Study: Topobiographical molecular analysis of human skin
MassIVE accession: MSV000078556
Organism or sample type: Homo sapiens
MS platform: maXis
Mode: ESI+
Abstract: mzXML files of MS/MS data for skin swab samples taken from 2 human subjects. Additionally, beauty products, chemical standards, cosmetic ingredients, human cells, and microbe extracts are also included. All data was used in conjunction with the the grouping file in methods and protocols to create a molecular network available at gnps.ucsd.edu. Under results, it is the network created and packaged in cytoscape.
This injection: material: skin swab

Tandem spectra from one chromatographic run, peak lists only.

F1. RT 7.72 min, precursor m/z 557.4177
101.062 6
102.067 6
117.087 5
119.092 7
125.136 5
133.084 13
177.114 5
223.065 6
233.175 5
243.152 8
300.225 6
371.096 11
387.779 5
398.986 6
436.757 5
515.323 6
515.831 6
525.375 5
526.917 6
548.896 35
549.406 21
550.379 6
551.382 18
554.413 18
554.923 6
555.375 8
555.414 9
557.413 100

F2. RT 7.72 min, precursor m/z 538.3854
117.090 7
133.085 17
177.108 14
199.128 5
221.134 5
254.139 11
265.167 5
375.195 5
377.214 9
395.728 4
406.247 11
414.763 9
415.253 4
417.240 5
523.263 5
526.886 51
527.388 46
527.887 29
528.390 9
529.364 30
529.867 19
530.368 13
530.864 5
535.398 97
535.899 100
536.337 5
536.402 41
538.381 76

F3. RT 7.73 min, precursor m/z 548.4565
98.102 10
117.092 12
133.085 23
135.041 9
141.116 9
155.101 12
175.095 24
176.099 12
177.108 20
205.106 10
209.011 10
221.141 9
240.114 10
249.261 18
263.127 10
264.154 14
283.176 30
283.221 13
284.152 10
381.214 11
518.340 10
529.988 9
531.423 100
532.424 25
533.431 16
545.242 10
546.849 11
548.450 20

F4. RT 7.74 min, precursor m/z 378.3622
97.099 3
113.127 3
117.090 4
127.149 7
133.086 28
134.088 6
135.099 3
140.983 3
141.161 10
148.970 3
151.096 100
152.099 17
201.105 3
211.238 9
299.293 3
317.303 4
333.310 3
334.152 3
339.182 3
340.191 3
357.193 6
361.328 99
361.387 4
362.335 14
363.334 6
368.818 4

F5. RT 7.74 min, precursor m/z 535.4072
133.086 11
141.110 4
155.094 4
162.981 4
177.111 17
196.129 5
200.016 4
221.137 7
283.165 4
313.293 5
342.280 5
349.193 4
363.789 5
377.211 6
413.269 4
414.759 7
417.268 5
499.491 4
504.873 4
526.885 49
527.389 30
527.884 9
529.364 16
532.411 5
532.455 5
533.297 5
533.388 6
535.399 100

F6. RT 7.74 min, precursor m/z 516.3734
102.066 7
133.085 26
177.111 7
232.126 8
245.143 7
254.143 7
265.161 10
276.148 5
313.268 8
313.310 5
392.743 9
393.244 7
395.225 8
395.724 6
421.250 5
482.373 5
496.354 6
497.351 6
504.873 66
505.375 59
505.875 37
506.368 9
507.349 49
507.852 25
508.348 9
513.386 97
513.887 100
514.392 28

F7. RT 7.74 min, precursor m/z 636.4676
91.055 5
124.081 8
131.072 4
133.083 16
160.088 4
175.097 3
175.129 4
177.112 14
204.151 4
241.203 6
311.295 3
312.284 3
379.261 4
421.829 4
422.965 5
445.337 4
497.361 5
518.341 7
529.700 4
553.331 4
559.431 6
561.843 4
627.946 5
628.445 6
628.948 4
633.437 4
634.404 4
636.462 100

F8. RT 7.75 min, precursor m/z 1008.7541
135.076 5
161.116 5
166.090 6
243.122 6
248.057 4
265.124 4
265.163 5
307.123 5
311.305 6
321.122 5
353.221 5
358.359 5
395.210 5
396.334 5
505.378 4
517.354 5
521.339 4
616.406 5
642.910 6
779.454 5
786.982 4
875.612 4
976.343 4
1004.717 5
1005.736 7
1006.675 5
1006.762 7
1008.744 100

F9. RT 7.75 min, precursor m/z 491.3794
124.080 4
133.088 10
177.114 6
178.114 4
188.101 5
221.139 4
243.147 4
276.155 6
317.703 6
340.205 5
344.247 5
362.224 11
370.734 13
371.728 5
373.208 7
407.809 5
457.307 4
474.345 9
474.849 7
482.861 100
483.363 57
483.859 31
484.362 10
485.336 43
485.841 15
486.341 8
489.360 5
491.373 74

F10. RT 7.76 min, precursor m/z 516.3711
125.093 12
133.085 14
169.191 11
175.089 13
215.126 12
224.022 9
227.127 31
245.136 56
269.281 14
313.274 62
314.274 10
357.332 11
395.227 14
483.369 56
484.373 16
496.358 11
499.215 9
501.380 20
504.872 62
505.376 59
505.874 28
507.346 58
507.853 26
508.850 9
513.385 99
513.888 73
514.387 52
516.368 100

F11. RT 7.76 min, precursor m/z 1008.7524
97.103 10
115.072 9
117.088 10
122.105 9
133.082 9
159.096 9
166.031 9
192.184 9
215.163 9
318.087 9
328.233 9
332.207 12
514.297 9
523.369 9
625.885 11
782.577 9
808.545 9
844.467 8
967.657 10
991.698 11
992.739 14
1004.057 9
1004.621 10
1004.734 19
1005.749 37
1006.077 10
1006.734 23
1008.745 100

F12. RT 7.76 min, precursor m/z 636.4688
95.083 65
117.093 78
133.084 100
144.078 59
165.082 73
175.108 78
177.113 65
227.128 59
232.196 65
270.712 62
271.150 59
296.260 62
305.088 62
313.240 62
314.283 73
337.103 70
349.227 62
362.280 68
477.351 70
496.022 65
515.389 73
525.289 62
587.333 59
628.489 62
630.948 59
633.438 89
633.919 97
634.471 84

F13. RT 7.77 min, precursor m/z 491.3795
117.089 4
133.086 9
157.120 3
177.111 3
199.129 4
221.136 5
265.167 2
295.685 4
298.170 3
313.310 4
341.776 4
362.223 7
362.724 3
363.791 3
370.736 7
373.212 4
373.718 3
474.350 3
474.848 2
482.859 100
483.361 52
483.862 22
484.359 5
485.339 38
485.839 12
486.340 7
489.342 3
491.374 74

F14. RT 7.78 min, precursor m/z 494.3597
117.089 11
124.082 10
133.084 17
177.112 17
210.110 15
221.136 12
265.158 9
269.280 8
341.780 14
357.334 18
362.225 16
362.727 10
370.732 11
373.205 10
385.801 13
460.850 9
481.255 9
482.860 99
483.363 83
483.864 26
484.357 15
485.338 100
485.840 66
486.336 46
491.373 76
491.872 68
492.368 35
494.356 87

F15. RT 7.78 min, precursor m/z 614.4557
101.052 46
102.066 50
108.084 41
114.099 39
125.136 46
148.084 41
253.203 39
255.165 39
283.261 54
311.293 64
312.299 39
332.156 41
347.909 50
372.216 46
376.786 39
452.308 45
470.763 45
471.285 39
483.281 43
502.365 45
595.489 43
605.935 55
606.438 86
612.198 41
612.381 52
612.423 41
612.500 100
612.888 77

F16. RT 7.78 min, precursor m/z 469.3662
102.066 6
133.086 12
164.100 4
177.107 5
199.116 4
210.109 5
221.140 12
232.127 6
274.174 5
313.308 8
340.208 12
340.714 5
348.721 5
351.196 7
351.696 5
357.342 4
449.361 4
452.330 9
453.335 5
455.336 4
460.847 100
461.345 47
461.847 11
463.326 36
463.826 25
464.329 10
466.395 4
469.359 58

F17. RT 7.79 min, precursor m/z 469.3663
111.073 4
133.084 19
153.164 4
177.111 10
188.101 6
210.117 4
221.137 6
243.149 10
254.140 6
274.178 4
295.687 4
313.310 5
340.212 22
348.721 14
349.226 4
351.199 11
351.700 5
364.296 4
377.213 4
407.807 4
452.335 7
460.847 100
461.348 66
461.850 22
462.348 8
463.324 85
463.826 34
464.325 9

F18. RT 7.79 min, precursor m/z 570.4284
97.104 2
102.069 5
103.069 2
111.070 2
111.117 3
124.080 2
133.084 9
139.070 3
144.080 2
173.132 2
177.110 10
221.139 3
276.158 2
311.299 3
375.200 3
439.258 2
518.362 3
526.283 3
553.387 3
561.907 34
562.409 14
562.910 5
563.413 4
564.383 3
564.891 4
565.390 2
568.441 3
570.420 100

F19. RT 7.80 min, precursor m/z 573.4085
124.079 11
125.131 6
133.084 19
134.087 6
177.112 18
199.131 8
221.138 11
243.153 9
254.134 8
267.177 7
311.297 6
428.254 8
481.250 6
539.388 6
561.903 40
562.127 6
562.410 18
562.914 23
563.305 6
563.415 9
564.387 15
564.888 16
565.387 6
570.421 91
570.922 100
571.423 63
571.721 6
573.400 88

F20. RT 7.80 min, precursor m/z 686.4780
99.040 5
115.117 3
117.094 3
123.118 6
133.086 7
175.097 3
177.112 4
208.115 4
232.132 4
242.075 4
311.293 100
312.224 4
312.297 18
313.304 4
343.086 3
420.238 4
523.268 4
545.865 3
569.294 3
611.327 4
628.289 3
635.962 4
677.956 4
678.455 5
680.429 5
683.452 3
684.421 3
686.469 59

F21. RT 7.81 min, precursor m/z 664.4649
111.049 3
133.083 7
155.068 3
311.293 100
312.298 30
313.306 7
401.137 3
416.265 3
423.280 3
437.210 4
471.816 3
481.263 3
551.294 3
553.361 3
567.305 3
645.256 4
655.942 5
656.450 4
656.951 5
658.431 5
661.358 8
661.487 3
661.677 3
662.356 3
662.808 3
664.456 93

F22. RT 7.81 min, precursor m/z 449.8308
111.118 8
133.084 11
153.178 9
171.137 7
177.107 7
210.120 8
251.081 11
254.146 7
298.234 8
312.762 7
318.196 14
327.207 16
329.184 17
329.688 14
340.219 8
344.258 7
389.104 8
389.284 7
430.817 8
437.222 7
438.839 32
439.337 34
439.835 17
441.312 100
441.813 36
442.313 11
447.348 35
447.847 11

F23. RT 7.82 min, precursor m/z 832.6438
117.089 3
131.069 1
133.084 2
164.079 2
173.152 2
177.110 3
178.125 1
233.072 2
241.197 2
265.163 3
283.254 3
293.137 2
294.200 2
311.296 3
313.304 2
324.211 2
485.370 2
591.353 2
739.450 2
813.982 2
815.607 9
816.606 6
817.617 2
819.487 2
828.581 2
829.134 2
830.584 4
832.637 100

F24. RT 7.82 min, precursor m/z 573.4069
102.066 9
111.118 11
133.084 32
188.122 11
221.142 9
297.243 9
299.148 11
311.292 26
337.121 9
355.279 10
468.824 9
523.245 10
530.991 9
553.336 11
561.909 57
562.409 42
562.914 25
563.416 11
564.381 49
564.885 16
565.903 10
567.368 8
567.898 16
570.315 10
570.418 100
570.922 89
571.424 50
573.401 97

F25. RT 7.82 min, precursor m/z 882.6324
115.110 3
162.122 3
173.149 5
173.211 2
175.081 2
175.132 3
177.102 2
178.114 2
200.097 3
230.053 2
231.193 3
283.265 4
284.278 4
337.099 2
346.653 3
350.201 3
454.331 2
612.842 2
650.408 3
838.670 4
856.474 2
877.667 3
878.671 15
879.556 3
879.674 10
880.396 3
880.665 7
882.622 100

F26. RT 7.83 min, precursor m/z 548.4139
89.058 2
102.067 2
109.099 1
117.087 1
123.115 1
124.079 2
133.085 8
177.111 3
210.116 2
221.144 2
283.262 2
311.287 2
312.298 1
414.762 3
471.372 1
531.423 1
531.881 2
539.894 50
540.395 24
540.896 8
541.401 4
541.903 1
542.374 8
542.871 4
543.377 2
543.878 2
545.336 1
548.407 100

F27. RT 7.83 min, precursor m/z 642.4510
99.042 3
111.043 3
131.069 4
133.086 4
151.091 3
177.110 4
199.099 4
261.132 2
311.293 100
312.296 20
313.302 3
325.199 2
365.139 2
633.929 9
634.426 3
634.933 4
636.408 4
637.409 2
638.960 3
639.447 3
640.377 2
642.442 65

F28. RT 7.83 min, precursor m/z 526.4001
102.066 5
112.118 3
124.081 6
133.085 12
146.094 5
155.097 7
177.112 9
199.124 7
287.149 3
318.200 4
377.205 3
392.741 3
395.224 5
517.881 71
518.383 50
518.881 17
519.380 8
520.361 13
520.862 15
521.363 6
523.356 24
523.827 3
524.362 14
524.407 3
526.395 100

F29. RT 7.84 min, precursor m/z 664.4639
124.077 8
129.056 6
131.066 7
133.082 7
153.085 8
177.118 7
199.092 6
199.128 10
221.136 7
311.294 93
312.165 6
312.297 39
313.298 11
326.201 6
338.100 6
415.203 6
485.255 8
545.363 7
655.939 19
656.226 7
656.445 14
657.898 7
661.053 7
661.357 13
662.365 12
662.401 10
662.444 6
664.455 100

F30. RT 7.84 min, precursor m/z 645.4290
99.044 5
109.101 7
122.064 3
133.085 3
177.114 4
311.294 100
312.296 25
313.303 3
331.177 3
356.719 3
365.137 3
391.185 3
435.213 4
525.284 3
633.935 15
634.430 12
634.928 4
635.439 5
636.407 4
642.443 66
642.947 81
643.156 5
643.448 37
645.422 73

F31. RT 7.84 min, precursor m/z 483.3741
101.058 6
125.097 11
133.085 5
137.066 6
141.113 14
146.089 6
171.099 13
177.109 5
177.160 6
189.109 7
195.121 12
227.126 10
227.203 7
239.237 6
268.176 6
277.194 5
383.313 11
405.353 6
435.369 18
436.372 13
449.290 5
465.347 5
480.379 6
481.282 4
481.361 26
483.368 100

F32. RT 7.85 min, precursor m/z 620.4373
133.085 4
141.113 2
155.067 2
217.098 2
263.153 2
311.293 80
312.296 22
313.300 2
611.915 13
612.415 8
612.915 3
613.425 2
614.393 3
614.899 3
615.393 2
615.897 2
616.923 4
620.429 100

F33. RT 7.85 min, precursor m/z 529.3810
97.100 7
102.064 5
133.086 18
144.075 5
177.111 8
245.139 5
298.165 4
311.291 6
354.779 4
376.793 4
384.233 7
384.737 4
392.750 4
395.222 5
481.265 4
509.872 3
517.880 62
518.380 47
518.882 31
519.385 8
520.355 25
520.861 18
521.361 11
526.288 4
526.394 100
526.896 55
527.399 22
529.373 60

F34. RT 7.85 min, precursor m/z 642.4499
95.087 5
117.094 6
123.118 4
131.067 5
133.085 14
143.065 4
167.111 4
168.102 4
173.148 4
205.120 4
218.104 4
305.153 6
311.293 100
312.296 37
313.298 8
349.187 6
365.143 6
633.930 10
634.928 9
636.814 4
636.895 4
636.931 5
638.441 5
638.953 6
639.452 5
639.946 10
640.485 5
642.442 89

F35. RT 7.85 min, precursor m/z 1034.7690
111.117 35
133.084 68
137.131 33
177.109 65
215.129 41
221.132 38
227.200 30
245.112 33
251.144 35
351.206 30
378.363 30
383.304 43
476.096 37
485.254 64
487.240 33
533.394 35
567.294 32
573.307 60
584.046 32
593.400 48
604.381 33
752.918 32
799.761 40
815.411 33
823.587 32
832.400 33
1017.721 100
1032.682 37

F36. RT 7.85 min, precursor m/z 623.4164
99.043 2
133.085 3
134.086 2
177.109 4
311.294 100
312.297 18
313.297 6
393.208 2
435.227 3
523.279 3
603.397 2
611.915 6
612.417 8
612.920 3
614.398 3
615.393 2
620.429 48
620.932 57
621.433 21
623.409 39

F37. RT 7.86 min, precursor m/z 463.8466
115.110 19
117.089 10
173.006 6
173.153 25
174.159 6
175.130 16
214.154 24
221.142 8
231.191 15
233.173 10
243.177 24
269.716 10
270.218 10
272.193 9
291.218 6
301.211 10
330.233 16
347.281 7
359.262 7
383.311 100
384.316 16
385.313 10
447.765 6
452.843 28
453.354 16
455.326 52
455.829 38
463.843 47

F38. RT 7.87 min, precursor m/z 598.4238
111.044 4
122.066 2
133.086 8
267.272 2
311.294 100
312.297 28
313.301 4
589.904 14
590.406 13
590.899 5
591.410 2
592.380 5
598.416 80

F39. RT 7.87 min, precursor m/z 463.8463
115.112 23
117.089 18
145.123 7
173.151 35
175.131 13
185.133 10
214.151 22
231.193 21
233.171 12
243.177 21
249.208 8
255.158 8
269.715 9
272.194 27
291.217 11
301.216 10
347.278 9
383.313 100
384.318 18
385.322 14
387.274 8
452.848 45
453.348 10
453.854 18
455.326 80
455.831 43
456.325 8
463.841 74

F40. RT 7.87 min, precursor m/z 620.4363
111.044 5
115.080 4
127.038 3
133.087 6
144.078 4
213.101 3
262.196 4
311.293 100
312.296 22
313.299 6
365.133 6
375.214 4
407.269 4
433.335 3
437.239 3
494.796 4
611.918 7
612.415 8
613.408 3
614.390 6
614.896 3
615.412 6
616.879 4
617.432 3
617.778 4
618.040 4
618.441 5
620.430 73

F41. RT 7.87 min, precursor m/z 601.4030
109.103 2
133.084 4
311.293 100
312.296 24
313.299 5
337.701 2
349.180 3
391.192 3
394.205 2
419.228 2
589.903 12
590.403 10
590.910 5
591.412 2
592.375 7
592.880 4
593.388 4
598.416 42
598.918 40
599.417 22
601.394 35

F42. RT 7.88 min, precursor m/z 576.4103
109.103 3
133.086 5
177.111 4
311.293 100
312.294 28
315.690 2
331.175 2
391.198 3
435.217 3
567.890 27
568.389 22
568.895 7
569.389 3
570.368 11
570.864 8
572.892 2
573.399 2
574.695 2
576.403 96

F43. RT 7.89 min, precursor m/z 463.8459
115.111 50
117.088 12
173.152 49
177.111 13
185.133 11
214.156 40
221.137 18
231.193 50
233.172 13
243.170 15
272.701 13
299.236 16
301.217 23
301.722 13
318.200 12
330.234 13
340.217 11
359.263 13
383.311 100
384.317 25
452.849 28
453.350 20
453.851 18
455.327 91
455.826 49
456.331 13
461.862 15
463.840 63

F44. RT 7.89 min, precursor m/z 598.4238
89.058 3
102.064 3
103.071 3
109.102 3
111.041 4
115.112 3
118.099 3
122.068 3
123.122 3
133.084 9
134.092 3
143.073 3
182.071 4
283.260 4
309.273 3
311.293 100
312.296 28
313.298 8
391.185 3
411.674 4
435.223 4
589.897 22
590.397 9
590.902 15
591.405 5
592.377 9
593.907 5
598.416 99

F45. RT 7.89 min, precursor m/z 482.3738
133.085 9
166.089 5
177.111 4
221.135 4
232.127 8
254.142 8
265.166 4
287.180 8
340.210 7
348.720 5
351.200 11
351.705 6
383.308 4
393.209 4
437.233 4
454.333 4
465.841 5
473.854 100
473.964 5
474.356 42
474.855 10
475.363 4
476.332 39
476.832 26
477.346 4
480.384 6
480.415 4

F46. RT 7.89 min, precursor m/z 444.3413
115.110 35
116.076 11
116.115 11
117.089 71
124.077 11
151.096 13
155.101 10
173.155 55
174.142 18
175.132 100
177.113 12
232.180 11
233.172 49
261.210 11
291.218 32
292.216 11
318.194 12
318.690 11
349.262 20
361.325 24
362.338 14
363.332 17
407.299 14
425.308 11
436.246 12
441.326 14
442.326 19
444.335 11

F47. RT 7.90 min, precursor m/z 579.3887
109.104 3
133.086 2
155.067 3
311.293 100
312.295 25
313.301 2
316.196 2
363.249 2
391.195 3
407.265 3
435.216 2
565.280 2
567.887 13
568.392 16
568.888 3
570.367 9
570.873 8
576.403 43
576.903 39
577.408 19
579.384 61

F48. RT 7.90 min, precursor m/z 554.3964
95.084 2
99.043 2
109.099 4
111.042 4
133.085 2
155.066 3
177.110 3
267.263 3
311.293 100
312.295 24
313.299 4
449.331 2
479.249 2
545.876 22
546.381 21
546.876 7
547.380 3
548.353 17
548.855 9
549.346 5
549.855 2
550.894 2
551.890 3
554.388 69

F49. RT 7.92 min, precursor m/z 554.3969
100.051 3
109.098 3
115.082 3
133.084 6
283.141 4
285.017 3
311.294 100
312.296 25
313.300 6
313.757 4
315.694 3
331.170 3
471.365 4
472.368 4
473.410 3
484.343 3
537.856 3
541.358 3
545.873 37
546.375 29
546.883 14
548.352 17
548.856 10
554.389 93

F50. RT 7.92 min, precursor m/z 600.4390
124.084 3
131.073 3
133.083 14
151.013 3
166.089 3
265.146 3
285.158 3
292.215 3
311.292 100
312.295 20
313.298 4
365.135 4
377.220 5
455.361 3
565.415 4
568.357 3
568.757 3
586.571 3
589.893 4
590.920 5
591.430 4
591.914 7
592.418 10
592.916 6
594.395 7
594.903 5
598.436 6
598.913 4

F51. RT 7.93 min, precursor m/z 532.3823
109.102 2
111.041 3
133.085 8
177.111 4
296.151 3
311.293 100
312.295 23
313.302 5
369.707 2
373.200 2
391.184 3
435.219 3
515.350 2
521.253 3
521.359 2
523.862 40
524.364 28
524.864 13
525.372 6
526.336 20
526.841 8
527.347 5
529.279 2
529.391 5
532.378 69
